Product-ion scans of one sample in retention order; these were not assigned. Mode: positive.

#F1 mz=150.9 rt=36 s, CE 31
81.2;6 | 89.2;6 | 91.3;10
93.2;7 | 95.2;5 | 104.2;5
105.2;8 | 106.2;10 | 107.2;71
108.3;5 | 109.2;23 | 114.0;5
118.0;9 | 121.1;4 | 122.4;13
123.1;64 | 124.2;9 | 127.2;35
132.0;97 | 133.0;100 | 134.1;9
135.2;6 | 141.7;5

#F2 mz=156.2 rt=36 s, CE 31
110.1;100

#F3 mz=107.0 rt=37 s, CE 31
79.2;7 | 88.0;15 | 89.1;100
98.8;6 | 107.0;14

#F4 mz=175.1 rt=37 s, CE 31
60.1;49 | 70.2;6 | 116.2;51
130.2;40 | 157.2;80 | 158.1;100

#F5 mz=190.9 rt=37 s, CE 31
123.1;100

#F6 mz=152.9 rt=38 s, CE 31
69.3;15 | 83.2;20 | 85.1;19
93.1;5 | 107.2;17 | 110.1;47
121.2;48 | 124.2;100 | 134.1;60
135.2;59 | 135.9;26

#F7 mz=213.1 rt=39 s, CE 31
195.3;23 | 196.1;100

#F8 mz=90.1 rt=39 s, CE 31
72.1;100

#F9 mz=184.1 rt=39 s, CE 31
60.2;12 | 86.2;100 | 87.2;5
125.0;26

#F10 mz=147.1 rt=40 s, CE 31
130.1;100

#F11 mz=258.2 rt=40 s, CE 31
104.1;100

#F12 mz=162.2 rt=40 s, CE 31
60.1;94 | 85.0;10 | 102.2;28
103.1;100 | 104.1;5

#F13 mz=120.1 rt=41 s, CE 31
74.1;94 | 102.1;100

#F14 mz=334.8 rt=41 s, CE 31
99.1;6 | 163.0;5 | 173.1;18
243.0;6 | 261.0;100

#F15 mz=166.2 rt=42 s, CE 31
56.2;6 | 74.1;34 | 75.1;100
102.1;4 | 131.0;6 | 147.9;7
149.0;69

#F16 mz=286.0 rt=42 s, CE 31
268.0;100

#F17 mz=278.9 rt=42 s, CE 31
221.2;10 | 243.0;10 | 260.9;100

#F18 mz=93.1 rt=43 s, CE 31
57.1;9 | 75.2;100

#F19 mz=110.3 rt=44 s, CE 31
67.1;5 | 82.2;5 | 93.1;100

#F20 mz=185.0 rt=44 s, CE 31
93.1;100

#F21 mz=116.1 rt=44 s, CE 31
70.1;100

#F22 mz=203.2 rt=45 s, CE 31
70.1;5 | 88.1;39 | 115.1;7
116.1;56 | 133.2;6 | 158.1;100
159.1;9 | 172.0;6

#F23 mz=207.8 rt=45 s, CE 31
84.2;12 | 88.2;9 | 104.1;9
105.1;18 | 109.1;24 | 127.1;7
129.9;7 | 132.3;10 | 133.1;59
134.2;12 | 138.2;7 | 147.1;10
149.1;7 | 151.0;6 | 159.1;11
161.2;13 | 162.1;66 | 163.1;10
164.2;30 | 165.6;11 | 171.2;10
179.1;43 | 180.3;24 | 188.6;15
189.2;100 | 190.1;50 | 191.2;8
207.5;10

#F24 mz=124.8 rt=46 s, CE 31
57.2;7 | 62.2;6 | 69.1;4
80.9;53 | 82.2;36 | 83.3;7
88.8;5 | 94.3;17 | 95.1;18
96.2;28 | 97.2;100 | 100.6;10
106.1;29 | 107.1;80 | 108.2;25
109.1;16

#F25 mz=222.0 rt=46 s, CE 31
204.0;100

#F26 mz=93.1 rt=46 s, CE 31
57.2;8 | 75.1;100

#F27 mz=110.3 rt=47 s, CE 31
93.0;100 | 101.2;13

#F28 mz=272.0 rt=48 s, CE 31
93.1;6 | 254.9;100

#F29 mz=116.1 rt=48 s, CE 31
70.1;100

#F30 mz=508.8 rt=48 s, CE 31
255.0;100 | 325.1;6 | 346.0;14
346.7;9 | 399.1;6 | 416.0;16
416.8;43 | 490.2;12

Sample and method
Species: Rattus norvegicus
Acquired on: Thermo Q Exactive Orbitrap
Run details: method: positive mode, reversed phase C18-PFP; material: brain tissue; chromatography: Reversed phase; ACE Excel 2 C18-PFP (100 x 2.1mm, 2um)
Data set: Cocaine administration and withdrawal
Accession: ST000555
